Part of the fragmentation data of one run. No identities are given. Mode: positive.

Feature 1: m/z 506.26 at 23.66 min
464.55 = 1000 / 455.96 = 632 / 424.24 = 523 / 487.96 = 472 / 489.84 = 445 / 282.73 = 391 / 475.49 = 384 / 346.83 = 335 / 366.88 = 316 / 310.45 = 315 / 469.27 = 310 / 243.83 = 288 / 489.09 = 281 / 268.66 = 272 / 393.81 = 270 / 370.84 = 264 / 425.36 = 251 / 429.90 = 245 / 398.12 = 241 / 485.46 = 227 / 382.96 = 208 / 426.40 = 175 / 290.79 = 132 / 278.95 = 113 / 495.45 = 106 / 491.89 = 97 / 432.56 = 84 / 462.89 = 84 / 433.28 = 82

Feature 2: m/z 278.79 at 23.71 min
148.88 = 1000 / 204.42 = 879 / 166.67 = 463 / 222.60 = 122 / 250.99 = 120 / 279.00 = 71 / 264.08 = 46 / 263.47 = 43 / 203.25 = 42 / 270.19 = 38 / 136.71 = 37 / 260.72 = 35 / 162.93 = 33 / 261.87 = 29 / 179.03 = 24 / 268.55 = 21

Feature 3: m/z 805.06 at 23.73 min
413.03 = 1000 / 414.01 = 904 / 719.96 = 148 / 782.17 = 85 / 717.23 = 83 / 759.48 = 68 / 669.93 = 62 / 731.74 = 62 / 725.33 = 42 / 702.09 = 34 / 300.80 = 33 / 666.46 = 33 / 726.13 = 30 / 528.76 = 27 / 476.61 = 24 / 757.64 = 23 / 501.74 = 23 / 773.35 = 21

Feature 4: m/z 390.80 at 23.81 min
148.93 = 1000 / 278.69 = 608 / 166.70 = 504 / 260.38 = 197 / 163.05 = 45 / 180.63 = 24 / 259.26 = 23

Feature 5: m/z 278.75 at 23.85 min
204.54 = 1000 / 148.88 = 665 / 166.54 = 367 / 203.56 = 216 / 278.36 = 179 / 222.75 = 131 / 163.26 = 60 / 165.17 = 54 / 279.13 = 44 / 151.39 = 44 / 232.78 = 31 / 251.18 = 25

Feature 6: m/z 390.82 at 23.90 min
148.89 = 1000 / 278.64 = 659 / 166.68 = 493 / 260.46 = 126 / 162.88 = 55 / 259.62 = 48 / 180.62 = 44 / 277.79 = 26

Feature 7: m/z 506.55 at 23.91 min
426.67 = 1000 / 506.57 = 975 / 278.63 = 605 / 471.84 = 519 / 447.18 = 508 / 477.87 = 498 / 491.72 = 479 / 322.05 = 466 / 391.02 = 376 / 182.88 = 339 / 386.80 = 287 / 415.55 = 256 / 396.47 = 250 / 194.66 = 249 / 413.76 = 248 / 282.39 = 214 / 383.31 = 212 / 296.55 = 200 / 316.66 = 195 / 208.50 = 132 / 264.66 = 120 / 445.95 = 112 / 448.65 = 77

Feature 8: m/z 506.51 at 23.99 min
506.26 = 1000 / 504.82 = 910 / 488.99 = 366 / 311.93 = 340 / 490.41 = 292 / 442.02 = 288 / 487.67 = 269 / 389.86 = 265 / 268.02 = 263 / 425.44 = 256 / 305.25 = 242 / 414.82 = 197 / 424.02 = 173 / 415.70 = 149 / 227.75 = 148 / 340.63 = 133 / 496.79 = 132 / 391.43 = 130 / 474.87 = 130 / 416.54 = 117 / 486.76 = 103 / 286.87 = 96 / 313.58 = 94 / 292.67 = 82 / 376.76 = 82 / 229.13 = 69 / 400.65 = 60 / 393.59 = 56 / 461.08 = 45 / 380.87 = 34

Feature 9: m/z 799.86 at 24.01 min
771.30 = 1000 / 433.26 = 669 / 750.62 = 579 / 752.95 = 485 / 785.47 = 427 / 671.28 = 361 / 767.28 = 356 / 632.07 = 346 / 675.51 = 329 / 655.61 = 319 / 258.60 = 302 / 488.04 = 295 / 459.09 = 250 / 781.09 = 238 / 581.64 = 208 / 436.77 = 195 / 762.87 = 172 / 615.07 = 161 / 644.49 = 118 / 782.39 = 117 / 685.07 = 93 / 515.73 = 86 / 634.77 = 71 / 649.13 = 32

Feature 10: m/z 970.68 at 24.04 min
736.17 = 1000 / 942.36 = 362 / 902.37 = 330 / 735.36 = 261 / 785.06 = 247 / 773.10 = 194 / 716.03 = 192 / 970.38 = 186 / 926.46 = 163 / 539.15 = 157 / 495.97 = 132 / 715.12 = 112 / 842.62 = 95 / 551.01 = 90 / 580.02 = 85 / 489.98 = 83 / 609.10 = 83 / 538.10 = 82 / 733.20 = 79 / 943.36 = 75 / 952.11 = 72 / 615.02 = 72 / 736.87 = 69 / 580.98 = 62 / 603.37 = 62 / 354.34 = 58 / 558.30 = 53 / 737.56 = 48 / 762.13 = 48 / 324.65 = 47 / 726.86 = 46 / 755.54 = 46 / 898.67 = 44 / 688.32 = 43 / 602.21 = 42 / 419.29 = 41

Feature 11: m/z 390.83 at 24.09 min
148.89 = 1000 / 278.72 = 719 / 166.72 = 507 / 260.48 = 214 / 180.61 = 78 / 259.58 = 49 / 278.06 = 42 / 166.12 = 39 / 112.53 = 30 / 162.82 = 28

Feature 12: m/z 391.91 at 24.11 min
148.91 = 1000 / 278.67 = 837 / 166.67 = 462 / 260.30 = 323 / 180.59 = 75 / 277.80 = 47 / 112.42 = 37

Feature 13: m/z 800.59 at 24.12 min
782.63 = 1000 / 768.97 = 852 / 410.78 = 815 / 800.24 = 680 / 744.34 = 647 / 604.54 = 484 / 657.68 = 430 / 490.99 = 366 / 798.59 = 355 / 712.96 = 337 / 441.28 = 329 / 438.64 = 320 / 298.05 = 289 / 688.75 = 281 / 755.65 = 278 / 460.26 = 277 / 674.69 = 268 / 733.08 = 259 / 723.03 = 216 / 468.28 = 207 / 678.03 = 157 / 556.77 = 136 / 653.31 = 122 / 398.29 = 92 / 763.80 = 63

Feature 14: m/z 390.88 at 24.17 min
148.89 = 1000 / 278.67 = 671 / 166.65 = 493 / 260.47 = 188 / 180.67 = 52 / 112.59 = 34 / 259.60 = 29 / 277.84 = 25

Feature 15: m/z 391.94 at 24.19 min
148.92 = 1000 / 278.68 = 906 / 166.67 = 524 / 260.37 = 256 / 279.71 = 55 / 180.67 = 52 / 112.59 = 51 / 277.75 = 31 / 162.88 = 26 / 150.05 = 26

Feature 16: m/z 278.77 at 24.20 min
204.62 = 1000 / 263.86 = 556 / 166.70 = 516 / 148.93 = 355 / 278.97 = 209 / 250.43 = 190 / 203.71 = 135 / 162.92 = 132 / 137.04 = 71 / 180.54 = 66 / 94.98 = 65 / 261.03 = 60 / 138.69 = 57 / 220.76 = 53 / 238.26 = 30

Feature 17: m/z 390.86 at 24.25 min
148.93 = 1000 / 278.63 = 853 / 166.66 = 617 / 260.42 = 183 / 162.87 = 49 / 180.69 = 47 / 259.36 = 40 / 112.56 = 24

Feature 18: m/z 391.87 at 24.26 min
148.93 = 1000 / 278.65 = 914 / 166.66 = 557 / 260.43 = 234 / 162.89 = 82 / 112.67 = 65 / 277.89 = 54 / 180.53 = 41 / 259.57 = 40 / 258.56 = 32 / 165.28 = 31 / 149.90 = 21 / 358.88 = 21

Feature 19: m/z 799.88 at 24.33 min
799.74 = 1000 / 548.55 = 856 / 774.45 = 554 / 604.01 = 533 / 636.11 = 499 / 440.01 = 467 / 736.99 = 460 / 784.70 = 413 / 689.58 = 409 / 597.91 = 306 / 785.82 = 284 / 441.53 = 258 / 754.74 = 252 / 683.01 = 203 / 469.13 = 148 / 761.40 = 108 / 464.23 = 36

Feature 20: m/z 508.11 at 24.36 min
394.61 = 1000 / 423.54 = 761 / 417.25 = 758 / 270.86 = 755 / 462.64 = 737 / 507.73 = 557 / 501.36 = 537 / 355.52 = 406 / 336.54 = 383 / 497.27 = 363 / 489.79 = 361 / 470.63 = 350 / 374.28 = 344 / 306.67 = 314 / 439.43 = 282 / 417.89 = 281 / 494.85 = 273 / 458.18 = 259 / 365.13 = 257 / 410.32 = 234 / 326.25 = 232 / 297.07 = 223 / 351.70 = 213 / 475.89 = 181 / 397.12 = 180 / 475.09 = 160 / 208.03 = 150 / 480.96 = 147 / 491.00 = 144 / 482.94 = 143 / 473.32 = 134 / 492.35 = 108 / 392.84 = 102 / 402.70 = 96 / 393.45 = 96 / 445.67 = 88

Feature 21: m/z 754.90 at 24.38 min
754.87 = 1000 / 504.41 = 821 / 596.09 = 634 / 514.26 = 464 / 313.60 = 453 / 655.13 = 382 / 311.53 = 294 / 511.57 = 294 / 626.97 = 276 / 241.99 = 271 / 725.76 = 259 / 381.48 = 229 / 642.95 = 223 / 342.74 = 208 / 658.56 = 203 / 562.24 = 186 / 530.96 = 170 / 674.91 = 170 / 674.20 = 159 / 468.44 = 152 / 458.46 = 146 / 535.18 = 129 / 606.02 = 128 / 736.89 = 104 / 354.07 = 101 / 432.91 = 99 / 553.53 = 77 / 527.02 = 59 / 653.56 = 55 / 528.31 = 40

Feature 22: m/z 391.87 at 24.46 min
148.94 = 1000 / 278.64 = 826 / 166.67 = 551 / 260.36 = 249 / 162.90 = 41 / 112.54 = 32 / 259.09 = 29 / 180.66 = 25

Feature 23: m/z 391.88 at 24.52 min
148.90 = 1000 / 278.66 = 799 / 166.68 = 559 / 260.64 = 135 / 259.97 = 97 / 162.96 = 47 / 180.51 = 38 / 112.55 = 28 / 150.01 = 24 / 277.90 = 23 / 279.65 = 21

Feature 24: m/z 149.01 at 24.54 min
116.56 = 1000 / 134.48 = 294 / 148.89 = 248 / 130.79 = 78 / 104.55 = 48 / 101.88 = 47 / 115.82 = 47 / 133.80 = 46 / 129.81 = 37 / 114.38 = 32 / 84.69 = 32

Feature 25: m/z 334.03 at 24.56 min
316.60 = 1000 / 241.75 = 264 / 298.89 = 255 / 290.96 = 200 / 232.32 = 168 / 293.84 = 100 / 307.03 = 78 / 178.53 = 75 / 221.97 = 54 / 201.01 = 26

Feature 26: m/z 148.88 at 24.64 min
116.50 = 1000 / 134.62 = 217 / 134.01 = 154 / 148.87 = 135 / 114.90 = 108 / 129.88 = 95 / 130.71 = 94 / 101.81 = 79

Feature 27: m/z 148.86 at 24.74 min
116.56 = 1000 / 148.82 = 483 / 134.31 = 466 / 115.63 = 77 / 101.79 = 64 / 129.84 = 63 / 130.89 = 39 / 111.67 = 28 / 84.82 = 24

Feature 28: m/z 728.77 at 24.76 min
616.85 = 1000 / 356.61 = 507 / 370.82 = 211 / 436.36 = 162 / 320.93 = 143 / 647.37 = 142 / 447.26 = 136 / 389.83 = 131 / 711.26 = 127 / 617.59 = 121 / 368.06 = 121 / 486.91 = 97 / 686.78 = 94 / 569.93 = 75 / 682.01 = 61 / 414.06 = 60 / 337.99 = 55 / 468.16 = 48 / 450.80 = 44 / 372.24 = 22 / 550.55 = 21

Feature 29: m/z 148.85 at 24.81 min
116.50 = 1000 / 134.46 = 421 / 148.57 = 229 / 133.68 = 94 / 102.17 = 42 / 94.76 = 39 / 104.79 = 28

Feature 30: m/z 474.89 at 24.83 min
352.28 = 1000 / 380.34 = 799 / 394.30 = 699 / 365.92 = 557 / 334.47 = 465 / 366.59 = 400 / 348.70 = 310 / 350.90 = 208 / 362.84 = 175 / 379.49 = 121 / 378.78 = 119 / 474.84 = 75 / 384.10 = 63 / 316.86 = 56 / 347.69 = 42 / 377.77 = 41 / 364.03 = 40 / 362.05 = 35 / 390.43 = 35 / 472.31 = 32 / 418.40 = 31 / 222.63 = 30 / 349.69 = 29 / 376.71 = 29 / 392.51 = 27 / 370.33 = 27 / 397.34 = 26 / 367.50 = 25 / 398.24 = 24 / 345.23 = 22 / 408.57 = 22 / 437.72 = 22 / 342.74 = 21 / 339.83 = 21 / 360.38 = 20 / 381.27 = 20

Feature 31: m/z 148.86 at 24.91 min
116.51 = 1000 / 134.48 = 583 / 148.46 = 354 / 129.73 = 193 / 117.61 = 105 / 101.76 = 70 / 85.92 = 64 / 102.53 = 49 / 114.84 = 39 / 120.87 = 32

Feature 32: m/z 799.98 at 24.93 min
783.02 = 1000 / 764.04 = 808 / 769.64 = 651 / 581.24 = 622 / 800.10 = 500 / 713.96 = 427 / 713.13 = 417 / 514.81 = 381 / 755.45 = 338 / 686.81 = 335 / 439.24 = 223 / 636.35 = 219 / 781.32 = 205 / 700.70 = 204 / 672.07 = 189 / 691.20 = 122 / 408.04 = 119 / 621.57 = 54

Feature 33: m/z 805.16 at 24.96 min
414.00 = 1000 / 413.02 = 761 / 805.11 = 121 / 761.20 = 105 / 606.02 = 75 / 551.65 = 67 / 649.21 = 54 / 737.27 = 54 / 762.08 = 50 / 728.63 = 50 / 269.02 = 43 / 638.52 = 42 / 786.88 = 40 / 389.99 = 38 / 693.25 = 37 / 692.48 = 37 / 772.95 = 32 / 776.87 = 32 / 724.49 = 30 / 400.93 = 29 / 436.17 = 29 / 412.30 = 27 / 581.06 = 25

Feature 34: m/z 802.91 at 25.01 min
698.55 = 1000 / 632.93 = 674 / 770.95 = 623 / 716.80 = 603 / 524.28 = 355 / 766.78 = 336 / 674.44 = 328 / 671.21 = 312 / 696.22 = 253 / 412.00 = 239 / 783.76 = 213 / 793.88 = 203 / 709.66 = 184 / 454.03 = 157 / 565.72 = 151 / 689.91 = 137 / 542.00 = 109 / 758.79 = 72 / 570.38 = 47

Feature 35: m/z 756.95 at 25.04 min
757.23 = 1000 / 545.03 = 997 / 737.98 = 701 / 579.93 = 606 / 684.00 = 495 / 643.67 = 476 / 360.46 = 464 / 707.95 = 377 / 660.46 = 337 / 644.45 = 315 / 754.92 = 301 / 504.42 = 287 / 682.22 = 223 / 678.37 = 207 / 728.79 = 201 / 729.86 = 191 / 642.63 = 187 / 727.99 = 181 / 372.31 = 170 / 624.65 = 161 / 606.98 = 159 / 594.43 = 150 / 601.49 = 114 / 694.92 = 100 / 526.86 = 85 / 697.04 = 82 / 710.21 = 77 / 726.05 = 73 / 564.19 = 37

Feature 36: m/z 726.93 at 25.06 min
583.11 = 1000 / 638.52 = 733 / 631.79 = 716 / 630.83 = 492 / 530.58 = 370 / 680.12 = 356 / 684.38 = 344 / 725.39 = 314 / 600.49 = 258 / 366.88 = 230 / 603.88 = 226 / 567.66 = 194 / 578.82 = 193 / 371.51 = 148 / 644.34 = 146 / 474.53 = 123 / 697.38 = 110 / 691.53 = 91 / 726.71 = 82 / 680.78 = 60 / 611.32 = 48 / 604.67 = 27

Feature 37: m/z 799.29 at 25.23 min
469.98 = 1000 / 527.96 = 952 / 771.64 = 774 / 681.23 = 768 / 774.70 = 636 / 752.46 = 502 / 760.13 = 445 / 779.91 = 426 / 415.47 = 360 / 729.56 = 344 / 718.32 = 327 / 753.38 = 290 / 693.35 = 289 / 781.36 = 284 / 715.25 = 272 / 657.08 = 211 / 558.40 = 207 / 788.68 = 189 / 242.72 = 178 / 763.38 = 164 / 787.63 = 161 / 606.52 = 161 / 662.82 = 143 / 610.12 = 92 / 739.45 = 50

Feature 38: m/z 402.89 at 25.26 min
328.64 = 1000 / 272.59 = 270 / 360.66 = 147 / 268.50 = 89 / 327.96 = 62 / 305.64 = 38 / 212.62 = 35 / 385.96 = 28 / 354.01 = 26 / 361.57 = 26 / 384.89 = 25 / 156.59 = 20

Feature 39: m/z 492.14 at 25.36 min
378.76 = 1000 / 266.75 = 765 / 492.09 = 437 / 379.76 = 425 / 351.46 = 377 / 410.30 = 339 / 267.64 = 287 / 298.24 = 275 / 334.74 = 254 / 397.39 = 247 / 366.18 = 232 / 473.88 = 230 / 352.64 = 190 / 480.70 = 188 / 236.44 = 176 / 444.41 = 176 / 446.80 = 173 / 475.91 = 172 / 396.43 = 167 / 325.33 = 149 / 462.67 = 148 / 390.32 = 123 / 409.38 = 106 / 438.46 = 105 / 326.89 = 95 / 247.61 = 95 / 412.37 = 94 / 233.28 = 74 / 404.44 = 72 / 302.59 = 69 / 266.04 = 63 / 372.79 = 58 / 380.71 = 57 / 425.23 = 54 / 478.51 = 52 / 474.85 = 52

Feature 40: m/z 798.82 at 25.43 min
798.99 = 1000 / 783.03 = 754 / 782.05 = 675 / 539.14 = 552 / 653.30 = 457 / 642.76 = 312 / 696.93 = 309 / 658.30 = 284 / 779.79 = 270 / 767.36 = 248 / 418.18 = 239 / 752.05 = 217 / 734.66 = 190 / 408.79 = 174 / 528.87 = 171 / 664.13 = 160 / 687.11 = 131 / 612.19 = 87 / 467.64 = 75 / 501.31 = 66 / 770.59 = 56 / 560.26 = 35

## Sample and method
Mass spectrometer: LCQ Advantage
Study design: Pseudomonas aeruginosa PA14 was grown with or without the bile acid taurolithocholic acid (TLCA) to see how it alters specialized metabolism. Extracts were separated into fractions A-G and analysed by tandem MS, with media-only and media plus TLCA controls.
Treatment: taurolithocholic acid (TLCA)
Run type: medium control
Title: Biofilm inhibitor taurolithocholic acid alters colony morphology, specialized metabolism, and virulence of Pseudomonas aeruginosa
